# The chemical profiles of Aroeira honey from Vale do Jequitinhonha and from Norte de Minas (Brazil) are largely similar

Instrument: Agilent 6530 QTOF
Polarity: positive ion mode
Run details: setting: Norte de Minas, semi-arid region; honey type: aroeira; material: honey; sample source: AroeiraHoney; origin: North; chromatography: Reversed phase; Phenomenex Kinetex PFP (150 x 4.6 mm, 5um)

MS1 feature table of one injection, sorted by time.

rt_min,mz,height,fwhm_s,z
2.38,144.980,1.6e3,2,-
2.38,189.016,1.3e3,2,-
2.38,239.017,1.3e3,3,-
2.38,244.118,3.5e3,3,-
2.38,437.056,3.4e3,2,-
2.38,348.129,2.9e3,4,-
2.38,279.039,2.6e3,4,-
2.38,316.994,2.3e3,4,-
2.38,169.007,2.1e3,3,-
2.38,419.081,2.1e3,2,-
2.38,218.101,1.9e3,4,-
2.38,232.127,1.9e3,6,-
2.38,130.993,1.8e3,2,-
2.38,291.121,1.8e3,6,-
2.38,114.092,1.8e3,5,-
2.38,453.031,1.8e3,5,-
2.38,126.970,1.6e3,7,-
2.38,398.165,1.5e3,4,-
2.38,314.134,1.5e3,4,-
2.38,404.095,1.3e3,3,-
2.38,102.998,1.1e3,4,-
2.38,143.951,1.0e3,2,-
2.38,215.014,1.0e3,2,-
2.39,252.108,4.1e3,4,-
2.39,187.018,4.0e3,3,-
2.39,307.061,3.4e3,4,-
2.39,241.082,3.0e3,2,-
2.39,124.991,3.0e3,6,-
2.39,497.057,2.7e3,4,-
2.39,252.143,2.5e3,4,-
2.39,428.176,2.2e3,5,-
2.39,428.212,2.1e3,3,-
2.39,114.055,2.0e3,9,-
2.39,508.161,1.9e3,3,-
2.39,405.051,1.8e3,4,-
2.39,174.076,1.7e3,5,-
2.39,307.009,1.7e3,4,-
2.39,268.102,1.6e3,4,-
2.39,458.187,1.6e3,3,-
2.39,440.176,1.6e3,4,-
2.39,412.180,1.5e3,3,-
2.39,396.152,1.5e3,6,-
2.39,140.963,1.5e3,6,-
2.39,112.039,1.3e3,4,-
2.39,277.048,1.2e3,4,-
2.39,388.120,1.2e3,2,-
2.39,274.089,1.1e3,5,-
2.40,265.050,4.4e3,4,-
2.40,290.123,4.3e3,4,-
2.40,325.072,4.0e3,3,-
2.40,229.029,3.8e3,3,-
2.40,126.948,3.2e3,3,-
2.40,102.055,2.9e3,4,-
2.40,202.108,2.7e3,3,-
2.40,140.986,2.1e3,8,-
2.40,169.026,2.1e3,3,-
2.40,220.082,2.0e3,5,-
2.40,101.008,1.7e3,9,-
2.40,414.161,1.5e3,9,-
2.40,172.973,1.4e3,4,-
2.40,171.021,1.4e3,4,-
2.40,488.195,1.2e3,3,-
2.40,156.958,1.1e3,3,-
2.40,597.112,1.1e3,4,-
2.40,202.041,1.0e3,5,-
2.41,547.144,4.6e3,3,-
2.41,289.053,3.9e3,4,-
2.41,250.127,3.5e3,5,-
2.41,290.078,2.5e3,4,-
2.41,245.054,2.5e3,4,-
2.41,449.003,2.4e3,4,-
2.41,201.044,2.2e3,4,-
2.41,152.023,2.1e3,7,-
2.41,183.053,1.9e3,3,-
2.41,349.071,1.8e3,2,-
2.41,140.024,1.7e3,3,-
2.41,202.071,1.4e3,4,-
2.41,172.060,1.1e3,3,-
2.41,297.013,1.0e3,2,-
2.41,399.085,1.0e3,4,-
2.41,426.160,1.0e3,7,-
2.42,259.094,4.4e3,4,-
2.42,542.154,4.2e3,2,-
2.42,695.206,4.0e3,2,1
2.42,364.097,3.9e3,2,-
2.42,525.667,3.1e3,2,-
2.42,739.157,2.9e3,3,-
2.42,433.020,2.8e3,3,-
2.42,277.102,2.4e3,5,-
2.42,532.136,2.3e3,2,2
2.42,614.682,2.3e3,5,2
2.42,738.149,2.2e3,2,-
2.42,729.154,2.0e3,2,-
2.42,499.074,2.0e3,2,-
2.42,265.085,1.6e3,4,-
2.42,606.691,1.6e3,4,-
2.42,549.092,1.1e3,3,-
2.42,164.985,1.0e3,4,-
2.43,270.064,3.7e3,3,-
2.43,776.234,3.3e3,3,2
2.43,857.261,2.3e3,4,-
2.43,153.034,1.5e3,4,-
2.43,773.106,1.4e3,2,-
2.43,191.540,3.8e3,8,-
2.43,182.996,3.2e3,8,-
2.43,110.012,2.0e3,10,-
2.43,132.066,2.0e3,4,-
2.43,167.026,1.6e3,5,-
2.44,649.219,2.2e3,8,-
2.44,487.169,2.2e3,7,-
2.44,811.271,1.3e3,6,-
2.44,145.013,1.2e3,4,-
2.44,294.119,1.0e3,8,-
2.45,282.075,3.6e3,6,-
2.45,216.087,3.6e3,7,-
2.45,528.230,1.2e3,5,-
2.46,261.028,2.6e3,7,-
2.46,102.091,1.9e3,3,-
2.46,235.102,1.8e3,6,-
2.46,131.018,1.6e3,7,-
2.46,345.059,1.3e3,3,-
2.47,125.023,4.1e3,6,-
2.47,266.124,3.1e3,8,-
2.47,146.023,2.6e3,8,-
2.47,192.045,2.4e3,7,-
2.47,434.618,2.2e3,4,-
2.47,344.084,2.0e3,4,-
2.47,691.210,2.0e3,5,-
2.47,176.092,1.7e3,3,-
2.47,147.076,1.4e3,7,-
2.47,768.236,1.0e3,3,-
2.47,126.030,1.0e3,5,-
2.47,361.582,9.9e2,3,-
2.48,180.087,4.5e3,10,-
2.48,489.100,4.0e3,4,-
2.48,155.027,4.0e3,7,-
2.48,311.074,3.7e3,5,-
2.48,263.060,3.5e3,5,-
2.48,161.061,3.3e3,7,-
2.48,121.064,2.9e3,5,-
2.48,256.082,2.4e3,5,-
2.48,133.063,2.3e3,3,-
2.48,217.050,2.1e3,4,-
2.48,515.646,1.4e3,4,-
2.48,920.277,1.3e3,8,-
2.48,148.049,1.3e3,4,-
2.48,191.077,1.1e3,4,-
2.48,442.104,1.1e3,6,-
2.48,847.244,1.1e3,4,-
2.48,507.112,1.0e3,5,-
2.48,231.018,1.0e3,6,-
2.48,119.050,3.9e3,5,-
2.48,137.022,3.4e3,5,-
2.48,183.065,3.1e3,5,-
2.48,307.012,3.0e3,5,-
2.48,243.085,2.9e3,5,-
2.48,179.071,2.7e3,5,-
2.48,351.108,2.5e3,4,-
2.48,141.055,2.2e3,8,-
2.48,677.198,2.2e3,4,-
2.48,469.168,2.0e3,4,-
2.48,255.091,1.9e3,4,-
2.48,261.097,1.8e3,4,-
2.48,213.080,1.8e3,5,-
2.48,919.291,1.7e3,4,-
2.48,379.032,1.6e3,4,-
2.48,217.054,1.6e3,5,-
2.48,111.008,1.5e3,6,-
2.48,685.194,1.4e3,3,-
2.48,425.114,1.4e3,6,-
2.48,630.226,1.4e3,5,-
2.48,105.070,1.4e3,6,-
2.48,596.673,1.3e3,3,-
2.48,245.050,1.3e3,8,-
2.48,103.053,1.1e3,5,-
2.48,197.080,1.1e3,3,-
2.48,275.115,1.1e3,3,-
2.48,351.060,1.0e3,6,-
2.49,379.103,4.6e3,3,-
2.49,153.055,4.3e3,6,-
2.49,195.066,4.3e3,6,-
2.49,403.125,4.2e3,5,-
2.49,101.024,3.1e3,6,-
2.49,405.139,2.9e3,3,-
2.49,121.029,2.8e3,7,-
2.49,613.197,2.8e3,6,-
2.49,361.086,2.6e3,4,-
2.49,117.055,2.5e3,10,-
2.49,175.040,2.1e3,6,-
2.49,167.030,2.1e3,3,-
2.49,152.986,2.1e3,5,-
2.49,113.071,2.0e3,5,-
2.49,157.049,1.9e3,4,-
2.49,565.173,1.7e3,4,-
2.49,333.091,1.7e3,4,-
2.49,523.136,1.5e3,5,-
2.49,103.040,1.5e3,11,-
2.49,455.116,1.3e3,4,-
2.49,167.070,1.3e3,10,-
2.49,217.073,1.3e3,3,-
